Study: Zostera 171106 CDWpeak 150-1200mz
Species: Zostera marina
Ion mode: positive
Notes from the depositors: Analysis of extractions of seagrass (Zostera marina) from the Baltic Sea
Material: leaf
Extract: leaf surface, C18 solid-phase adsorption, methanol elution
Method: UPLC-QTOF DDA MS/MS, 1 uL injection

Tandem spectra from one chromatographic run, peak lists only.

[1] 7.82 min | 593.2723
526.2863;100,
374.9812;92,
468.7290;85,
534.2646;75,
283.7057;70,
432.1006;68,
506.3527;67,
506.7879;63,
168.1034;58,
190.1074;55,
311.3447;45,
367.0293;44,
311.2596;40,
432.9890;38,
526.2733;37,
440.0738;37,
479.0396;37,
516.9208;37,
361.1418;35,
586.5753;35,
419.2257;34,
571.3560;34,
554.3765;33,
353.1920;32,
459.0562;32,
547.2548;32,
435.9993;31,
523.4225;31,
401.2968;30,
458.2917;30,
549.3505;29,
570.7950;29,
188.0972;28,
339.1522;28,
347.2601;28,
463.3531;27

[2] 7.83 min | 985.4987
985.5507;100

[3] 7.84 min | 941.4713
941.5241;100

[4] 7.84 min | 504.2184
504.2690;100,
503.2848;2,
504.3439;1,
504.0458;1,
503.3506;1

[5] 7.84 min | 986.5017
985.5501;100,
986.5555;61

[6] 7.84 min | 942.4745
941.5250;100,
942.5280;59,
941.5898;1

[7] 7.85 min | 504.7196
424.1507;100,
426.1437;57,
381.1161;48,
384.1191;31,
383.1120;30,
383.1236;25,
424.1694;25,
425.1551;24

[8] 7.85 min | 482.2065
482.2560;100,
481.2627;6,
481.3250;1

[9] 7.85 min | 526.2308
443.2088;100,
504.7687;72,
329.7994;64,
408.2622;63,
457.9503;59,
233.1492;58,
246.9507;54,
482.7713;54,
216.1887;53,
283.2576;52,
365.8011;52,
251.1569;51,
311.2953;49,
416.9371;48,
428.8269;48,
227.1982;46,
448.2115;46,
483.7769;44,
187.0264;42,
415.0486;42,
372.3040;41,
326.9609;38,
338.1689;38,
349.1384;38,
485.2004;38,
305.1021;36,
388.0544;36,
487.2368;36,
406.9302;35,
473.5432;33

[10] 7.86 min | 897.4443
897.4982;100

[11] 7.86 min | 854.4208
853.4720;100,
854.4749;53

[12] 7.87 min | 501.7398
422.1334;100,
236.1548;43,
162.9962;36,
421.1374;33,
421.2349;28,
382.7737;25,
237.1508;24,
379.1639;23,
442.2663;22,
423.1473;21,
378.0912;20,
315.0610;20,
381.1075;19,
463.1847;19,
236.1477;17,
463.1458;17,
447.3311;16,
176.0199;15,
439.4032;15,
455.3069;15,
481.9107;15,
415.2530;15,
483.3871;14,
418.2213;14,
209.0782;13,
445.1436;13

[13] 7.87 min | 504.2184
424.1448;100,
426.1382;31,
381.1043;30,
422.1319;20,
380.1088;19,
466.2444;19,
271.0840;17,
363.1335;16,
383.1146;15,
460.2379;15,
311.2578;15,
466.3563;14,
383.0999;14,
408.1481;14,
451.2420;14,
463.2756;14,
365.0589;13,
425.2834;13,
405.1112;13,
383.1267;12,
423.1377;12,
374.8741;11,
424.0775;11,
295.1053;10,
229.2142;10,
354.1980;10,
156.1340;9,
354.2914;9,
260.1072;9,
264.2682;9,
356.0369;9,
446.0253;9

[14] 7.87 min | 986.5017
916.5684;100,
263.1544;94,
861.2592;87,
380.2163;74,
234.8471;67,
565.5446;61,
487.1408;59,
436.6721;57,
628.2968;57,
670.5895;57,
185.0619;54,
701.9654;54,
354.0900;48,
422.9591;48,
643.8929;46,
798.3205;46,
652.9218;43,
426.3772;41,
492.2644;41,
528.8812;41,
639.4180;41,
955.2178;41,
269.2546;39,
365.3065;39,
411.1493;39,
490.8843;39,
554.0748;39,
583.9748;39,
597.0067;39

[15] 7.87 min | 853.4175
853.4728;100

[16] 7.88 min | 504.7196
424.1442;100,
426.1418;66,
385.1239;41,
422.1568;40,
384.1358;37,
425.1550;34,
381.1155;33,
381.0995;29,
383.1302;28,
420.2515;27,
408.0906;24,
487.3570;24,
422.1401;23,
466.4176;20,
161.1262;19,
187.1436;19,
250.2560;18,
264.2702;18,
377.1163;18,
345.7053;17,
167.0907;16,
452.7389;16,
443.1533;16,
377.1891;15,
309.1294;14,
199.0129;14,
250.2673;14,
387.0963;14

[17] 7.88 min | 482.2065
237.0153;100,
283.8239;90,
275.9733;66,
363.1324;63,
401.7845;63,
421.1955;63,
314.7112;62,
361.1938;60,
395.2006;59,
287.1557;59,
363.1500;59,
443.2012;57,
450.4364;57,
414.1596;48,
442.2335;48,
435.3457;47,
344.2279;46,
395.2120;45,
225.1072;44,
400.1113;43,
203.1716;41,
285.0943;41,
373.9341;41,
283.2452;38,
307.2531;38,
404.1935;38

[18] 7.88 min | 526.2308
487.3391;100,
311.2974;82,
199.1302;62,
487.2419;54,
493.1224;48,
365.1313;44,
443.1649;41,
285.8686;35,
292.9011;34,
405.7150;34,
512.3234;33,
355.3731;30,
237.9992;29,
254.8679;29,
296.2183;29,
261.9234;28,
284.3031;28,
276.7617;27,
324.2326;27,
473.2684;27,
504.7715;27,
355.8317;26,
198.9768;25,
384.7718;25,
447.0836;25,
470.2697;25

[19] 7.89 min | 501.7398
422.1501;100,
379.1089;89,
380.1300;65,
157.1055;56,
361.7447;56,
256.3075;53,
300.7192;51,
448.1823;48,
353.3290;47,
376.3148;45,
279.1824;44,
303.1940;43,
379.1550;43,
375.1934;41,
322.0152;38,
205.0913;37,
243.8904;36,
331.1978;36,
380.7123;36,
302.1378;35,
382.7150;35,
416.2801;35,
437.2552;35,
484.3851;35,
413.2307;34,
326.9550;33,
335.2695;33,
368.3521;32,
499.1473;32,
236.1501;31,
382.1229;31,
423.2183;30,
493.8396;30,
319.2471;29

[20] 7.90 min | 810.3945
809.4459;100,
810.4493;52

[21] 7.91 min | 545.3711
446.3570;100,
486.3875;57,
447.3617;25,
448.3551;24,
487.3927;18,
488.3872;17,
449.3581;5,
410.3747;4,
489.3850;3,
378.2979;2

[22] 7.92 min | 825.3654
269.2620;100,
360.4415;82,
705.5582;69,
685.7109;40,
684.8026;36,
340.0844;33,
765.3950;33,
359.2407;33,
357.1621;32,
680.3539;30,
518.2761;25,
562.1784;23,
577.1882;23,
477.2105;21,
599.3663;21,
184.0698;21,
363.1683;21,
513.3142;21,
611.3484;21,
631.2172;21,
680.8166;20,
166.0659;19,
197.1468;19,
299.8888;19,
308.1530;19,
466.0955;19,
706.3155;19,
766.4423;19,
460.6987;18,
564.3499;18,
781.3416;18,
772.4039;17,
791.5176;17,
242.2443;17,
247.1031;17,
428.2010;17

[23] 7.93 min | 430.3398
311.2954;100,
312.2991;21,
310.3144;6,
310.3005;4

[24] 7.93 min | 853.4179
357.1481;100,
282.1934;96,
600.3901;89,
305.0367;85,
623.5089;78,
811.5600;78,
748.8823;70,
252.2120;67,
703.4204;67,
735.9714;67,
781.3654;67,
590.1552;63,
635.0200;61,
579.0293;59,
809.3078;59,
357.1326;57,
437.3753;54,
419.0999;52,
818.6623;52,
242.0822;48,
362.2275;48,
401.1467;48,
497.7767;48,
313.2732;46,
445.0999;46,
499.2780;46,
717.5315;46,
757.4268;46,
350.1736;43,
398.2534;43,
532.6103;43,
597.2180;43,
689.3642;43,
723.1305;43,
750.9094;43,
203.0943;41

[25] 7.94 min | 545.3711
446.3574;100,
486.3915;41,
447.3585;24,
448.3532;22,
488.3841;13,
487.3882;10,
486.3727;9,
488.3999;5,
449.3504;5,
410.3877;4,
487.4075;4,
489.3829;3

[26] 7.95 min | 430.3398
311.2946;100,
312.2998;17,
310.3107;3,
310.2870;2

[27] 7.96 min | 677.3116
255.2447;100,
566.8104;87,
664.4811;79,
357.1150;68,
496.7398;63,
591.8164;58,
643.5981;54,
325.1381;52,
508.1078;52,
379.3476;51,
286.9725;49,
321.1437;49,
596.2109;49,
662.6887;49,
642.5879;48,
165.0943;47,
476.2362;47,
425.7761;44,
507.1528;44

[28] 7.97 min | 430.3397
311.2943;100,
312.2979;16,
326.3321;3,
313.2985;3

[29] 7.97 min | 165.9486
165.9819;100,
165.0642;3,
165.1288;3,
166.1236;1,
166.0825;1,
166.0676;1,
165.1364;1,
165.0757;1

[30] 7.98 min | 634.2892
355.3689;100,
557.9542;53,
389.2453;43,
349.9311;39,
310.3016;37,
237.2454;36,
591.5688;36,
532.2385;35,
305.1139;34,
434.9546;34,
250.2592;33,
375.0773;33,
418.2084;33,
431.1776;31,
203.0753;29,
224.1718;29,
483.2920;28,
187.0944;28,
519.0713;28,
331.3168;25

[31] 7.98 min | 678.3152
541.3157;100,
607.2089;89,
264.2685;87,
366.8767;87,
232.0775;74,
372.3143;69,
311.3028;66,
310.3169;62,
439.2560;62,
464.9541;56,
455.0786;54,
363.8936;52,
470.3470;52,
179.1076;51,
507.1670;51,
513.1887;49,
623.3652;49,
297.1361;48,
313.3322;48,
337.1593;48,
465.3461;48,
496.7675;48,
417.2122;46,
638.4884;46,
429.1777;44,
473.9802;44,
609.3384;44,
514.2415;43,
525.2596;43,
597.9281;43,
298.9247;41,
395.7402;41,
466.3448;41,
165.1172;39,
217.0391;39,
397.4363;39

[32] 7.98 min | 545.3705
446.3554;100,
486.3837;59,
487.3938;38,
447.3610;29,
448.3578;27,
488.3959;21,
446.3768;19,
449.3606;19,
410.3744;10,
488.3737;9,
378.2874;6,
411.3780;5,
269.1690;5,
512.4008;4,
441.2166;4,
464.0564;4,
410.3935;4,
378.3034;4,
324.3215;3,
451.4232;3,
344.9343;3,
352.0866;3,
357.2242;3,
489.3878;3,
512.4237;3,
186.0970;3,
305.1472;3,
500.2140;3,
283.1598;3,
422.7311;3,
380.2846;3,
243.0693;3,
247.2491;2,
424.1315;2,
431.4941;2,
489.4168;2

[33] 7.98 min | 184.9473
171.1095;100,
157.0944;59,
166.1257;51,
169.0479;51,
152.8564;49

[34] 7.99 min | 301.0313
242.1551;100,
262.9511;97,
185.1122;67,
273.0947;63,
285.2328;61,
259.2852;59,
263.1177;52,
286.2173;48,
187.0851;43,
218.9449;43,
189.1314;37,
246.2392;37,
279.7319;36,
157.0595;35,
201.1543;34,
212.1204;34,
194.9222;32,
284.1870;32

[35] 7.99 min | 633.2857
265.2803;100,
468.1627;95,
264.2767;76,
282.2817;61,
441.2300;52,
236.2360;47,
277.1502;46,
495.0622;45,
534.0438;44,
617.5650;44,
618.6339;42,
310.3004;39,
475.0038;39,
481.9547;39,
513.2406;39,
556.0331;38,
537.0463;36,
264.2649;34,
510.9532;33,
579.6368;33,
577.3386;31,
327.3457;30,
337.2300;29,
338.3577;29,
368.1769;29,
380.1741;29,
499.2226;29,
425.7664;28,
449.3836;28,
158.0980;27,
335.0796;26,
541.5016;26,
619.4863;26,
589.4055;24,
614.3065;24

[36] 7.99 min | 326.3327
285.1668;100,
243.8844;51,
326.3309;30,
285.1010;15,
245.8845;13,
229.1058;13,
286.1745;11,
244.8853;11,
245.8741;10,
229.1140;7,
246.8824;5,
215.8951;5,
247.8799;5

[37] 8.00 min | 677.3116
445.1176;100,
491.3573;84,
659.6696;70,
467.0016;64,
644.6171;64,
184.0730;62,
643.4307;58,
658.5948;56,
565.1971;55,
662.7317;55,
413.1197;52,
344.0635;50,
331.0973;48,
345.0979;48,
520.5589;48,
439.2326;47,
630.3420;47,
551.8378;45,
657.3564;45,
365.1445;44,
371.1749;44,
419.7339;44,
622.2065;44,
502.6144;42,
221.1630;41,
324.3336;41,
421.3957;41,
555.3609;41,
620.5790;41,
154.9885;39,
333.2340;39,
388.8861;39,
599.1018;39,
634.5461;39,
450.3736;37

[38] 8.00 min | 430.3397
311.2953;100,
326.3332;22,
312.3003;17,
325.3289;8,
324.3251;4,
327.3372;2

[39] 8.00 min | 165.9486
149.9852;100,
155.9709;56

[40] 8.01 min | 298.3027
215.8885;100,
245.0853;54,
217.9865;50
